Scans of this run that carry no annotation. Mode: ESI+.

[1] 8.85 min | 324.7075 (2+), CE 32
m/z;RelativeIntensity
316.200;354
315.704;784
312.178;999
296.955;423
278.938;455
220.882;422
202.872;844
175.118;536
156.593;508
84.044;350

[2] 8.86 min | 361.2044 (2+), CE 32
m/z;RelativeIntensity
299.199;999
216.828;878
129.658;744
83.135;794
65.712;747
52.695;693

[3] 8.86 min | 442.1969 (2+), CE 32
m/z;RelativeIntensity
442.201;743
355.169;352
302.790;250
273.195;288
228.414;261
201.124;421
130.050;379
129.103;274
102.055;999
84.044;842

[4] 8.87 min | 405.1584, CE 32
m/z;RelativeIntensity
387.147;999
373.200;127
369.136;155
347.120;100
331.123;172
329.107;109
317.108;70
313.113;140
307.085;492
289.077;317

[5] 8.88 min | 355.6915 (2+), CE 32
m/z;RelativeIntensity
511.281;285
376.162;393
346.685;498
317.210;371
299.201;913
195.088;885
178.061;298
167.093;391
136.077;999
110.071;889

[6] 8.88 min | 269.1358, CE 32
m/z;RelativeIntensity
269.136;999
256.959;30
224.954;20
222.901;18
145.076;16
113.971;17
84.959;18

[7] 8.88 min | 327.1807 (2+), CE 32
m/z;RelativeIntensity
472.281;330
319.137;289
318.171;412
317.213;293
299.203;382
156.077;748
136.076;999
119.050;220
110.072;540
98.985;271

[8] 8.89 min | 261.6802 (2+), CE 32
m/z;RelativeIntensity
465.329;999
420.310;403
302.786;385
243.138;382
229.075;233
201.164;309
201.044;390
135.013;399
133.102;279
84.960;368

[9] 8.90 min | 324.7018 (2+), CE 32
m/z;RelativeIntensity
531.320;312
428.288;304
312.168;129
302.204;145
301.698;530
220.883;103
213.097;163
202.873;103
110.071;445
72.081;999

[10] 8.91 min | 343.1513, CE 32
m/z;RelativeIntensity
343.152;999
325.139;61
315.883;34
302.779;22
255.110;19
198.999;18
123.042;21
86.096;24

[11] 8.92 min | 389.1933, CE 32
m/z;RelativeIntensity
389.193;999
371.183;31

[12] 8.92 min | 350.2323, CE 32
m/z;RelativeIntensity
350.235;999
332.194;397
314.185;189
296.174;91
250.143;386
220.883;68
152.108;73
151.100;171
138.093;82
107.073;80

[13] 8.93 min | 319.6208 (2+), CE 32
m/z;RelativeIntensity
525.155;73
366.063;77
319.621;999
296.180;70
283.024;64
264.105;131
255.593;85
102.055;81
86.096;320
84.044;240

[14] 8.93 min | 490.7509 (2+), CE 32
m/z;RelativeIntensity
345.139;110
281.150;163
245.075;152
230.114;150
182.081;999
165.055;560
136.076;623
110.071;111
86.097;374
72.081;799

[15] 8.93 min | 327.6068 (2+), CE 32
m/z;RelativeIntensity
410.029;129
382.032;260
364.025;189
327.608;415
304.603;236
295.600;99
292.040;197
102.055;126
86.096;999
84.045;500

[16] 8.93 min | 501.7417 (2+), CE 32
m/z;RelativeIntensity
821.408;314
773.360;508
722.333;478
182.081;999
165.055;436
152.057;508
136.075;578
119.082;516
74.060;564
72.081;765

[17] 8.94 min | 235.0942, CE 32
m/z;RelativeIntensity
217.123;744
207.054;733
189.045;999
179.109;613
161.097;502
111.152;509
101.059;623
84.960;605
68.923;445
62.091;509

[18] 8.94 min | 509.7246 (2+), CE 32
m/z;RelativeIntensity
509.725;999
487.707;254
428.188;264
396.099;363
373.197;231
333.131;299
140.068;234
136.076;417
110.071;375
86.097;430

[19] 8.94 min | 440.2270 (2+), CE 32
m/z;RelativeIntensity
599.302;135
373.137;126
297.183;118
182.082;999
165.054;612
136.076;671
123.044;118
116.034;182
86.096;320
72.081;619

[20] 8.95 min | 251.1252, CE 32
m/z;RelativeIntensity
251.128;999
241.023;246
236.991;255
224.992;152
223.014;522
220.996;61
218.980;239
206.980;466
188.970;226
59.049;112

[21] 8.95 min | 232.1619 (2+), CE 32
m/z;RelativeIntensity
428.280;96
232.162;75
223.658;248
223.157;999
214.153;102
183.912;44
166.606;35
166.104;161
84.081;140
71.086;36

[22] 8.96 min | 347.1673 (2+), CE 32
m/z;RelativeIntensity
671.335;113
613.336;37
347.167;999
329.177;36
134.360;29
83.632;24
79.716;24
55.151;21

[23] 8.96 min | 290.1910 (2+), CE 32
m/z;RelativeIntensity
419.324;497
242.665;696
228.665;899
220.883;368
220.154;453
218.870;999
214.666;822
202.875;400
99.008;359
87.055;575

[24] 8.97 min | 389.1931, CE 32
m/z;RelativeIntensity
389.193;999
371.179;35

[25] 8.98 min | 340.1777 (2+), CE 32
m/z;RelativeIntensity
658.373;56
657.596;7
657.368;205
340.178;999
100.112;7
85.048;6
85.038;10
80.661;6
73.035;7

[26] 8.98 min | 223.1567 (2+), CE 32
m/z;RelativeIntensity
227.022;104
226.042;22
225.043;999
209.012;31
207.032;73
191.104;463

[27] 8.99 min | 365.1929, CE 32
m/z;RelativeIntensity
365.195;999
336.932;60
302.794;37
218.869;37
202.875;26

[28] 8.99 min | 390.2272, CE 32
m/z;RelativeIntensity
373.201;999
372.183;303
97.542;117

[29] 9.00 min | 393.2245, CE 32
m/z;RelativeIntensity
393.225;999
375.214;174

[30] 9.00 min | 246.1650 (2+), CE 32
m/z;RelativeIntensity
246.165;218
237.662;245
237.160;999
228.154;140
217.954;96
213.959;79
183.912;192
180.107;180
114.103;93
70.065;80

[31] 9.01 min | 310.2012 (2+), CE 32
m/z;RelativeIntensity
310.203;999
296.917;47
292.679;62
251.127;133
157.050;60
149.097;90
121.102;126
110.071;78
85.029;750
60.081;48

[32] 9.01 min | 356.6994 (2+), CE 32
m/z;RelativeIntensity
513.309;288
376.161;292
375.195;237
339.182;613
302.199;239
195.088;299
136.077;999
110.072;544
86.097;312
85.028;334

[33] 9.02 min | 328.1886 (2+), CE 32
m/z;RelativeIntensity
474.302;202
446.299;272
366.375;219
326.090;185
156.078;479
136.076;999
110.072;287
98.985;443

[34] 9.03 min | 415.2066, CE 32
m/z;RelativeIntensity
415.207;999
397.200;21
371.192;8
353.171;16

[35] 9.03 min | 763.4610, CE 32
m/z;RelativeIntensity
393.224;999
375.211;143
357.194;37
339.186;24
331.175;44
313.166;22

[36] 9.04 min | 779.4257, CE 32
m/z;RelativeIntensity
409.190;999
391.179;274
373.169;98
365.164;33
355.158;94
347.153;225
337.143;24
329.142;81

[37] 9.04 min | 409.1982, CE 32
m/z;RelativeIntensity
391.179;999
373.168;338
365.165;101
355.158;304
347.153;778
337.146;96
329.143;308
311.132;94
229.091;56
165.021;52

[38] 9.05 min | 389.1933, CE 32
m/z;RelativeIntensity
389.194;999
371.187;31

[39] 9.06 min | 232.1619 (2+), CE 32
m/z;RelativeIntensity
232.160;186
223.659;261
223.157;999
217.954;78
214.151;86
201.044;74
183.912;172
166.105;163
143.070;119
84.081;108

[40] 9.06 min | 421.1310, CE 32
m/z;RelativeIntensity
421.135;138
403.119;999
385.111;207
331.103;65
329.082;133
281.050;62
277.058;67
263.037;126
208.096;51
86.096;50

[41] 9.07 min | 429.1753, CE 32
m/z;RelativeIntensity
429.174;783
411.151;785
397.147;792
379.140;818
367.125;470
361.124;999
343.119;289
341.106;256
339.130;968
217.014;260

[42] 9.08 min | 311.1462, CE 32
m/z;RelativeIntensity
311.146;999
296.914;84
293.142;86
265.145;47
261.041;45
236.876;50
218.866;61
208.880;76
110.071;83
85.028;45

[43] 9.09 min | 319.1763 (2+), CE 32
m/z;RelativeIntensity
322.952;542
304.942;306
301.214;980
261.043;463
220.884;999
218.869;636
213.097;243
202.874;656
131.085;301
110.072;722

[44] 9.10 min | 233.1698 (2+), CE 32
m/z;RelativeIntensity
224.667;216
224.165;999
219.023;87
215.159;203
210.668;74
210.167;316
201.046;177
173.048;112
167.112;121
84.081;92

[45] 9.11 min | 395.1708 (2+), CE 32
m/z;RelativeIntensity
626.274;137
386.656;62
377.230;163
337.656;210
329.141;112
313.638;102
136.076;999
119.049;101
107.049;66
91.054;68

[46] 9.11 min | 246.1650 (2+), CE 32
m/z;RelativeIntensity
246.167;302
237.662;223
237.160;999
231.969;181
217.954;442
213.960;301
201.922;251
199.943;284
183.912;918
180.107;225

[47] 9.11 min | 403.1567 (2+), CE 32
m/z;RelativeIntensity
385.121;216
380.158;313
336.640;193
217.083;180
182.083;402
165.056;436
136.076;999
120.058;306
88.040;565
84.044;274

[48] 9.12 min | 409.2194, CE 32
m/z;RelativeIntensity
409.219;999
391.180;70
373.167;25
365.157;8
355.160;16
347.153;62
337.144;5
329.142;12
281.136;8

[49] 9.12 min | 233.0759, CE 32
m/z;RelativeIntensity
233.075;370
224.165;999
219.022;103
215.159;224
210.167;363
201.046;205
173.049;175
167.112;152
153.114;83
84.081;132

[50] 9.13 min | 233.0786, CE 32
m/z;RelativeIntensity
233.076;665
224.164;999
219.023;280
215.159;274
210.167;356
201.047;494
173.049;404
155.038;190
84.959;130
84.081;133

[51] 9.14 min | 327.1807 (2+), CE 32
m/z;RelativeIntensity
472.278;283
319.141;355
318.177;312
317.213;270
299.203;298
156.077;734
136.075;999
123.042;254
110.071;386
98.984;540

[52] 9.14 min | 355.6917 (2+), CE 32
m/z;RelativeIntensity
319.226;435
301.216;467
261.020;188
197.129;501
195.088;163
136.076;174
132.102;999
131.085;219
115.075;169
86.097;941

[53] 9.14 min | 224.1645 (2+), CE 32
m/z;RelativeIntensity
228.022;101
227.041;148
226.044;999
215.160;31
210.949;31
210.014;30
208.032;77
195.912;39
149.962;69
105.935;31

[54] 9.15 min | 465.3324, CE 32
m/z;RelativeIntensity
447.302;527
420.306;706
349.220;625
336.254;410
315.025;266
222.145;368
110.070;350
90.970;273
84.080;999
81.070;447

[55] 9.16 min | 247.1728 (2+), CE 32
m/z;RelativeIntensity
247.172;299
238.669;234
238.168;999
229.162;206
224.671;78
224.170;313
215.165;140
181.115;69
167.118;128
114.102;89

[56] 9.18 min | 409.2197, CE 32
m/z;RelativeIntensity
409.218;999
391.174;214
373.162;86
365.140;115
355.160;39
347.152;174
339.145;24
337.142;20
329.143;26
297.058;22

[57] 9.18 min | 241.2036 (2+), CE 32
m/z;RelativeIntensity
343.268;146
342.264;876
241.205;992
183.912;93
140.144;135
123.117;480
95.086;41
84.081;71
81.070;201
58.065;999

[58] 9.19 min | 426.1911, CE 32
m/z;RelativeIntensity
426.188;73
412.175;972
394.165;999
368.186;66
329.138;75
319.155;91
301.144;188
271.095;150
253.086;167
140.002;99

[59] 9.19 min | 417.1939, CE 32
m/z;RelativeIntensity
371.125;214
334.237;202
317.211;378
302.797;263
299.198;999
216.817;247
145.101;179
84.045;194

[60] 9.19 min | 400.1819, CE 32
m/z;RelativeIntensity
400.182;999
382.168;16
287.097;117
269.085;32
259.103;15
207.112;45
186.050;87
176.066;128
173.030;37
86.097;13

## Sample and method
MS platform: Thermo Q Exactive HF-X Orbitrap
Run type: pooled QC
This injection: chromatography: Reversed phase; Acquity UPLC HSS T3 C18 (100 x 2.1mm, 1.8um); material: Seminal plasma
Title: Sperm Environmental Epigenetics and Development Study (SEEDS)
